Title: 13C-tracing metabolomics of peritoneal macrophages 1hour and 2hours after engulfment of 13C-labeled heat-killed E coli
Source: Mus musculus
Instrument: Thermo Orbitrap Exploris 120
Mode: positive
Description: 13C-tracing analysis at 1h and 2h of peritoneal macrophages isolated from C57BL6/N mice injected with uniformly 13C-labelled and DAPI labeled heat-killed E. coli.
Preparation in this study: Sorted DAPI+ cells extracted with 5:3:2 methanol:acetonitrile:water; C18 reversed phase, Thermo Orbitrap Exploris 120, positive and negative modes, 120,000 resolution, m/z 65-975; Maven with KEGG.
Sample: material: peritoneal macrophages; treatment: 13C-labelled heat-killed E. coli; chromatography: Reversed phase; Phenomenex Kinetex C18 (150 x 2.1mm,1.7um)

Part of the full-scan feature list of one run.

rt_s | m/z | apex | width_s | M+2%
111 | 223.180 | 1.9e5 | 4 | -
111 | 327.135 | 1.9e5 | 1 | -
111 | 303.058 | 1.4e5 | 11 | -
111 | 251.185 | 1.2e5 | 2 | -
111 | 108.518 | 7.4e4 | 12 | -
111 | 193.504 | 6.4e4 | 7 | -
111 | 123.040 | 6.1e4 | 2 | -
111 | 415.262 | 5.9e4 | 2 | -
111 | 268.171 | 5.8e4 | 2 | -
111 | 131.974 | 2.3e5 | 9 | -
111 | 137.133 | 1.5e5 | 2 | -
111 | 519.138 | 1.4e5 | 1 | -
111 | 97.065 | 8.7e4 | 3 | -
111 | 419.264 | 7.7e4 | 2 | -
111 | 281.172 | 6.1e4 | 4 | -
111 | 201.185 | 5.8e4 | 1 | -
111 | 186.222 | 1.3e5 | 2 | -
111 | 235.094 | 1.0e5 | 3 | -
111 | 599.321 | 8.9e4 | 1 | -
111 | 441.246 | 6.9e5 | 3 | -
111 | 195.993 | 3.2e5 | 12 | -
111 | 122.547 | 1.6e5 | 9 | -
111 | 269.136 | 8.9e4 | 2 | -
111 | 198.149 | 8.1e4 | 2 | -
111 | 183.988 | 7.4e4 | 3 | -
111 | 125.964 | 6.4e4 | 6 | -
111 | 153.055 | 6.0e4 | 1 | -
111 | 253.141 | 5.9e4 | 5 | -
112 | 217.180 | 1.9e5 | 4 | -
112 | 401.253 | 1.3e5 | 3 | -
112 | 339.137 | 1.1e5 | 1 | -
112 | 68.994 | 1.1e5 | 8 | -
112 | 183.065 | 7.8e4 | 1 | -
112 | 405.285 | 7.2e4 | 2 | -
112 | 216.159 | 6.3e4 | 1 | -
112 | 271.115 | 6.1e4 | 3 | -
112 | 166.086 | 6.1e4 | 2 | -
112 | 109.023 | 5.1e5 | 6 | -
112 | 119.014 | 2.2e5 | 14 | -
112 | 445.277 | 1.8e5 | 2 | -
112 | 90.008 | 1.4e5 | 2 | -
112 | 224.038 | 1.1e5 | 2 | -
112 | 423.295 | 8.5e4 | 2 | -
112 | 172.977 | 5.9e4 | 9 | -
112 | 238.090 | 8.4e5 | 2 | -
112 | 114.074 | 7.2e5 | 8 | -
112 | 199.169 | 5.1e5 | 2 | -
112 | 239.162 | 2.1e5 | 2 | -
112 | 291.195 | 1.4e5 | 2 | -
112 | 188.201 | 1.0e5 | 2 | -
112 | 100.014 | 9.5e4 | 9 | -
112 | 309.206 | 7.9e4 | 5 | -
113 | 110.522 | 6.4e5 | 10 | -
113 | 246.243 | 4.7e5 | 2 | -
113 | 345.227 | 3.1e5 | 3 | -
113 | 358.259 | 1.3e5 | 2 | -
113 | 187.133 | 9.8e4 | 2 | -
113 | 329.159 | 8.2e4 | 8 | -
113 | 186.149 | 6.0e4 | 3 | -
113 | 128.107 | 6.1e4 | 5 | -
113 | 337.125 | 2.6e5 | 2 | -
113 | 359.107 | 2.3e5 | 2 | -
113 | 339.740 | 9.8e4 | 2 | -
113 | 309.227 | 7.0e4 | 2 | -
113 | 127.112 | 1.2e6 | 2 | -
113 | 185.115 | 1.0e6 | 2 | -
113 | 145.122 | 4.5e5 | 2 | -
113 | 579.150 | 3.8e5 | 2 | -
113 | 120.026 | 8.6e4 | 15 | -
113 | 331.209 | 7.1e4 | 2 | -
113 | 207.186 | 6.5e4 | 6 | -
113 | 308.275 | 6.1e4 | 4 | -
113 | 167.107 | 5.7e4 | 14 | -
114 | 163.133 | 4.5e5 | 2 | -
114 | 112.520 | 2.7e5 | 11 | -
114 | 107.071 | 7.3e4 | 2 | -
114 | 360.274 | 2.2e5 | 2 | -
114 | 212.165 | 1.7e5 | 2 | -
114 | 117.960 | 1.5e5 | 11 | -
114 | 90.008 | 1.4e5 | 3 | -
114 | 166.112 | 1.1e5 | 2 | -
114 | 184.485 | 1.1e5 | 13 | -
114 | 230.175 | 1.0e5 | 2 | -
114 | 180.990 | 7.5e4 | 8 | -
114 | 119.528 | 7.3e4 | 11 | -
114 | 252.157 | 6.8e4 | 2 | -
114 | 283.188 | 6.3e4 | 5 | -
114 | 331.216 | 5.6e4 | 2 | -
114 | 182.985 | 1.1e6 | 11 | 66
114 | 111.522 | 7.5e5 | 11 | -
114 | 100.510 | 6.5e5 | 13 | -
114 | 113.017 | 4.5e5 | 10 | -
114 | 115.964 | 4.1e5 | 12 | -
114 | 172.956 | 3.9e5 | 10 | -
114 | 130.522 | 2.1e5 | 14 | -
114 | 141.983 | 1.8e5 | 10 | -
114 | 229.141 | 1.3e5 | 2 | -
114 | 207.159 | 1.0e5 | 2 | -
114 | 140.996 | 8.2e4 | 11 | -
114 | 237.992 | 6.6e4 | 2 | -
114 | 215.983 | 6.3e4 | 5 | -
114 | 121.065 | 6.0e4 | 4 | -
114 | 113.519 | 5.8e4 | 5 | -
114 | 367.209 | 6.6e5 | 2 | -
114 | 223.988 | 5.9e5 | 35 | -
114 | 327.217 | 3.7e5 | 2 | -
114 | 346.009 | 3.0e5 | 15 | -
114 | 186.981 | 2.9e5 | 11 | -
114 | 111.519 | 2.5e5 | 11 | -
114 | 130.533 | 2.4e5 | 13 | -
114 | 172.206 | 2.1e5 | 2 | -
114 | 158.986 | 2.1e5 | 12 | -
114 | 349.258 | 1.9e5 | 2 | -
114 | 279.019 | 1.8e5 | 2 | -
114 | 454.274 | 1.7e5 | 1 | -
114 | 178.991 | 1.6e5 | 13 | -
114 | 371.240 | 1.4e5 | 2 | -
114 | 316.248 | 1.4e5 | 2 | -
114 | 384.274 | 1.3e5 | 2 | -
114 | 786.449 | 8.4e4 | 1 | -
114 | 251.162 | 8.3e4 | 1 | -
114 | 482.361 | 6.6e4 | 9 | -
114 | 143.959 | 6.6e4 | 6 | -
115 | 91.505 | 2.6e5 | 10 | -
115 | 233.078 | 1.2e5 | 2 | -
115 | 209.013 | 9.4e4 | 11 | -
115 | 390.285 | 6.1e4 | 4 | -
115 | 90.507 | 7.6e5 | 13 | -
115 | 156.991 | 5.3e5 | 11 | -
115 | 293.095 | 1.9e5 | 2 | -
115 | 176.952 | 7.9e4 | 8 | -
115 | 411.304 | 6.6e4 | 5 | -
115 | 790.559 | 6.0e4 | 13 | -
115 | 403.233 | 4.8e5 | 18 | -
115 | 174.957 | 2.2e5 | 7 | -
115 | 216.196 | 1.6e5 | 2 | -
115 | 219.195 | 1.0e5 | 2 | -
115 | 353.145 | 6.8e4 | 1 | -
116 | 213.185 | 1.3e5 | 4 | -
116 | 222.146 | 1.2e5 | 2 | -
116 | 160.043 | 9.7e4 | 1 | -
116 | 238.178 | 7.2e4 | 1 | -
116 | 295.152 | 7.1e4 | 5 | -
116 | 176.071 | 6.4e4 | 2 | -
116 | 109.522 | 2.4e5 | 20 | -
116 | 200.164 | 1.8e5 | 2 | -
116 | 335.106 | 1.8e5 | 2 | -
116 | 183.138 | 6.9e4 | 7 | -
116 | 357.088 | 6.0e4 | 1 | -
116 | 413.247 | 3.2e5 | 2 | -
116 | 386.290 | 3.2e5 | 2 | -
116 | 200.237 | 2.0e5 | 2 | -
116 | 186.131 | 1.8e5 | 9 | -
116 | 224.171 | 8.2e4 | 1 | -
116 | 320.258 | 6.5e4 | 1 | -
116 | 465.345 | 6.4e4 | 1 | -
116 | 423.236 | 6.0e4 | 2 | -
116 | 524.371 | 7.7e5 | 11 | -
116 | 226.180 | 5.8e5 | 2 | -
116 | 244.191 | 5.2e5 | 2 | -
116 | 271.274 | 3.5e5 | 2 | -
116 | 266.173 | 2.9e5 | 2 | -
116 | 290.269 | 1.3e5 | 1 | -
116 | 397.252 | 1.3e5 | 2 | -
116 | 367.173 | 7.7e4 | 3 | -
116 | 725.187 | 6.7e4 | 1 | -
116 | 342.264 | 5.6e4 | 2 | -
117 | 131.534 | 9.2e5 | 13 | -
117 | 318.300 | 4.3e5 | 2 | -
117 | 139.988 | 4.2e5 | 12 | -
117 | 175.169 | 1.1e5 | 2 | -
117 | 135.081 | 1.1e5 | 2 | -
117 | 132.035 | 1.1e5 | 11 | -
117 | 301.285 | 8.7e4 | 2 | -
117 | 315.134 | 7.0e4 | 2 | -
117 | 316.285 | 6.7e4 | 4 | -
117 | 367.991 | 5.7e4 | 15 | -
117 | 383.204 | 5.7e4 | 12 | -
117 | 405.285 | 8.0e5 | 2 | -
117 | 207.018 | 2.4e5 | 11 | -
117 | 369.264 | 1.6e5 | 2 | -
117 | 399.764 | 1.6e5 | 12 | -
117 | 199.130 | 1.2e5 | 2 | -
117 | 362.327 | 7.9e4 | 2 | -
117 | 412.306 | 7.3e4 | 2 | -
117 | 422.311 | 4.6e5 | 2 | -
117 | 285.290 | 2.1e5 | 2 | -
117 | 508.376 | 8.8e4 | 11 | -
117 | 251.619 | 8.2e4 | 2 | -
117 | 326.317 | 7.7e4 | 2 | -
117 | 451.346 | 6.7e4 | 2 | -
117 | 184.001 | 6.4e4 | 13 | -
117 | 141.091 | 6.0e4 | 6 | -
117 | 525.375 | 2.3e5 | 11 | -
117 | 272.258 | 8.1e4 | 2 | -
117 | 165.991 | 7.8e4 | 12 | -
118 | 388.306 | 3.9e5 | 2 | -
118 | 186.222 | 2.0e5 | 2 | -
118 | 400.764 | 1.6e5 | 10 | -
118 | 114.017 | 1.1e5 | 12 | -
118 | 661.513 | 1.1e5 | 1 | -
118 | 90.008 | 9.8e4 | 4 | -
118 | 339.289 | 5.8e4 | 13 | -
118 | 344.280 | 1.0e6 | 2 | -
118 | 331.260 | 3.8e5 | 2 | -
118 | 245.211 | 1.9e5 | 4 | -
118 | 324.270 | 1.5e5 | 2 | -
118 | 267.193 | 1.1e5 | 3 | -
118 | 368.279 | 7.1e4 | 2 | -
118 | 132.531 | 3.7e5 | 11 | -
118 | 227.201 | 2.9e5 | 4 | -
118 | 288.290 | 2.5e5 | 2 | -
118 | 244.137 | 2.0e5 | 2 | -
118 | 627.535 | 9.7e4 | 12 | -
118 | 400.265 | 9.0e4 | 6 | -
118 | 401.761 | 6.1e4 | 11 | -
119 | 343.295 | 9.6e5 | 2 | -
119 | 244.264 | 2.0e5 | 4 | -
119 | 240.232 | 8.8e4 | 1 | -
119 | 887.565 | 7.0e4 | 15 | -
119 | 439.192 | 6.5e4 | 2 | -
119 | 213.110 | 5.7e4 | 2 | -
119 | 502.293 | 5.1e5 | 2 | -
119 | 365.278 | 4.7e5 | 2 | -
119 | 298.274 | 3.3e5 | 1 | -
119 | 214.180 | 2.6e5 | 2 | -
119 | 236.162 | 1.6e5 | 2 | -
119 | 197.154 | 1.0e5 | 6 | -
119 | 215.164 | 1.0e5 | 2 | -
119 | 280.263 | 9.4e4 | 2 | -
119 | 99.081 | 9.0e4 | 2 | -
119 | 179.143 | 6.1e4 | 5 | -
119 | 414.321 | 2.3e5 | 2 | -
119 | 425.215 | 1.9e5 | 20 | -
119 | 229.126 | 8.8e4 | 3 | -
119 | 227.164 | 8.8e4 | 2 | -
119 | 269.211 | 6.6e4 | 16 | -
119 | 247.152 | 6.0e4 | 2 | -
119 | 258.152 | 5.8e4 | 2 | -
119 | 230.248 | 6.9e5 | 2 | -
119 | 394.295 | 1.3e5 | 2 | -
119 | 415.194 | 5.9e4 | 2 | -
120 | 370.295 | 4.0e5 | 2 | -
120 | 163.112 | 3.8e5 | 2 | -
120 | 216.141 | 2.1e5 | 10 | -
120 | 546.353 | 1.3e5 | 6 | -
120 | 286.274 | 9.7e4 | 2 | -
120 | 339.178 | 5.7e4 | 1 | -
120 | 277.128 | 1.7e5 | 1 | -
120 | 213.600 | 1.4e5 | 2 | -
120 | 235.114 | 1.1e5 | 2 | -
120 | 358.295 | 9.8e4 | 2 | -
120 | 369.225 | 8.0e4 | 9 | -
120 | 234.114 | 6.2e4 | 2 | -
120 | 313.237 | 1.1e6 | 2 | -
120 | 326.215 | 9.1e5 | 2 | 5
120 | 299.110 | 4.4e5 | 2 | -
120 | 375.212 | 1.7e5 | 2 | -
120 | 322.186 | 1.5e5 | 2 | -
120 | 324.301 | 1.0e5 | 3 | -
120 | 762.529 | 1.0e5 | 16 | -
120 | 155.107 | 9.6e4 | 4 | -
120 | 428.194 | 7.2e4 | 2 | -
120 | 195.138 | 7.1e4 | 5 | -
120 | 683.471 | 6.7e4 | 1 | -
120 | 788.544 | 3.3e5 | 18 | -
120 | 443.241 | 2.0e5 | 2 | -
120 | 277.216 | 1.6e5 | 2 | -
120 | 369.264 | 1.6e5 | 2 | -
120 | 214.601 | 1.2e5 | 2 | -
120 | 376.306 | 1.2e5 | 2 | -
120 | 327.141 | 1.1e5 | 2 | -
120 | 526.314 | 1.0e5 | 13 | -
120 | 369.204 | 1.0e5 | 2 | -
120 | 838.560 | 9.8e4 | 12 | -
120 | 348.274 | 9.0e4 | 2 | -
120 | 440.337 | 8.4e4 | 2 | -
120 | 350.217 | 8.3e4 | 1 | -
120 | 343.267 | 7.1e4 | 12 | -
120 | 205.195 | 6.7e4 | 2 | -
120 | 426.171 | 6.2e4 | 2 | -
120 | 311.221 | 5.8e4 | 11 | -
121 | 302.305 | 4.7e5 | 2 | -
121 | 450.343 | 2.5e5 | 2 | -
121 | 464.337 | 1.6e5 | 2 | -
121 | 396.311 | 1.1e5 | 3 | -
121 | 346.332 | 8.7e4 | 2 | -
121 | 836.544 | 1.1e5 | 15 | -
121 | 235.130 | 6.2e4 | 2 | -
121 | 272.258 | 6.5e5 | 2 | -
121 | 214.253 | 1.2e5 | 5 | -
121 | 351.214 | 9.9e4 | 10 | -
121 | 136.022 | 7.3e4 | 3 | -
121 | 241.216 | 6.9e4 | 6 | -
121 | 270.316 | 4.0e5 | 2 | -
121 | 446.327 | 1.9e5 | 1 | -
121 | 143.143 | 1.2e5 | 2 | -
121 | 294.240 | 1.1e5 | 1 | -
122 | 416.337 | 1.1e6 | 2 | -
122 | 261.110 | 1.9e5 | 2 | -
122 | 69.070 | 1.6e5 | 2 | -
122 | 385.183 | 1.0e5 | 2 | -
122 | 301.288 | 7.4e4 | 1 | -
122 | 283.275 | 7.2e4 | 2 | -
122 | 466.353 | 6.6e4 | 3 | -
122 | 837.548 | 6.1e4 | 16 | -
122 | 250.178 | 8.8e5 | 2 | -
122 | 155.143 | 9.8e4 | 7 | -
122 | 140.068 | 8.9e4 | 10 | -
122 | 296.162 | 6.3e4 | 1 | -
122 | 812.544 | 2.8e5 | 16 | -
122 | 340.357 | 1.9e5 | 5 | -
122 | 394.293 | 1.3e5 | 1 | -
122 | 374.326 | 1.3e5 | 1 | -
122 | 211.169 | 9.2e4 | 6 | -
122 | 99.014 | 7.8e4 | 3 | -
122 | 273.254 | 6.2e4 | 2 | -
122 | 909.547 | 6.1e4 | 9 | -
123 | 481.310 | 7.0e5 | 1 | -
123 | 191.164 | 1.6e5 | 2 | -
123 | 316.321 | 8.2e4 | 3 | -
123 | 348.293 | 7.5e4 | 1 | -
123 | 173.154 | 6.7e4 | 6 | -
123 | 422.327 | 6.7e4 | 1 | -
123 | 337.235 | 6.1e4 | 8 | -
123 | 495.325 | 1.1e5 | 1 | -
123 | 442.353 | 6.0e5 | 2 | -
123 | 223.064 | 2.8e5 | 2 | -
123 | 284.295 | 2.0e5 | 3 | -
123 | 840.575 | 1.3e5 | 16 | -
123 | 722.512 | 8.5e4 | 15 | -
123 | 737.579 | 5.9e4 | 8 | -
123 | 409.162 | 7.9e5 | 2 | -
123 | 387.180 | 4.4e5 | 2 | -
123 | 404.207 | 3.1e5 | 2 | -
123 | 472.342 | 2.4e5 | 2 | -
123 | 425.136 | 1.6e5 | 2 | -
123 | 430.404 | 9.3e4 | 1 | -
124 | 304.300 | 1.1e6 | 2 | -
124 | 302.305 | 8.6e5 | 2 | -
124 | 301.075 | 3.3e5 | 2 | -
124 | 342.373 | 2.8e5 | 3 | -
124 | 397.324 | 1.6e5 | 9 | -
124 | 354.932 | 8.4e4 | 19 | -
124 | 344.791 | 5.9e4 | 3 | -
124 | 151.075 | 2.8e5 | 2 | -
124 | 203.201 | 1.8e5 | 2 | -
124 | 530.325 | 1.2e5 | 3 | -
124 | 470.324 | 1.1e5 | 1 | -
124 | 210.185 | 1.0e5 | 2 | -
124 | 185.190 | 7.0e4 | 2 | -
124 | 748.585 | 6.7e4 | 2 | -
124 | 841.578 | 6.7e4 | 16 | -
124 | 805.557 | 5.9e4 | 6 | -
124 | 153.127 | 5.8e4 | 10 | -
124 | 313.237 | 1.2e6 | 1 | -
124 | 277.216 | 2.0e5 | 2 | -
124 | 375.212 | 1.7e5 | 2 | -
124 | 376.306 | 1.6e5 | 2 | -
124 | 369.204 | 1.5e5 | 2 | -
124 | 272.295 | 9.1e4 | 3 | -
124 | 348.274 | 7.8e4 | 2 | -
124 | 211.132 | 6.9e4 | 2 | -
124 | 774.633 | 5.7e4 | 4 | -
124 | 386.327 | 6.4e5 | 2 | -
124 | 767.435 | 3.3e5 | 1 | -
124 | 78.175 | 3.1e5 | 21 | -
124 | 546.488 | 2.3e5 | 11 | -
124 | 474.358 | 2.2e5 | 2 | -
124 | 192.138 | 1.8e5 | 2 | -
124 | 110.522 | 1.7e5 | 4 | -
124 | 789.548 | 1.5e5 | 18 | -
124 | 78.287 | 1.3e5 | 19 | -
124 | 470.309 | 9.4e4 | 1 | -
124 | 468.369 | 8.9e4 | 2 | -
124 | 493.346 | 8.6e4 | 1 | -
124 | 790.537 | 8.0e4 | 12 | -
124 | 702.543 | 7.6e4 | 18 | -
124 | 810.527 | 7.3e4 | 11 | -
124 | 728.560 | 6.7e4 | 7 | -
124 | 273.242 | 6.4e4 | 5 | -
124 | 763.602 | 6.4e4 | 3 | -
124 | 770.565 | 5.9e4 | 2 | -
124 | 417.218 | 5.8e4 | 1 | -
124 | 794.570 | 5.7e4 | 7 | -
125 | 258.279 | 4.8e5 | 3 | -
125 | 701.560 | 1.9e5 | 15 | -
125 | 834.602 | 1.5e5 | 6 | -
125 | 685.436 | 9.7e4 | 5 | -
125 | 748.529 | 7.8e4 | 7 | -
125 | 281.138 | 6.6e4 | 1 | -
125 | 341.196 | 6.4e4 | 1 | -
125 | 722.597 | 5.9e4 | 5 | -
125 | 371.327 | 8.2e5 | 2 | -
125 | 255.232 | 1.3e5 | 6 | -
125 | 678.471 | 1.0e5 | 5 | -
125 | 742.573 | 9.1e4 | 5 | -
125 | 579.362 | 8.1e4 | 2 | -
125 | 393.309 | 3.6e5 | 2 | -
125 | 557.348 | 1.0e5 | 2 | -
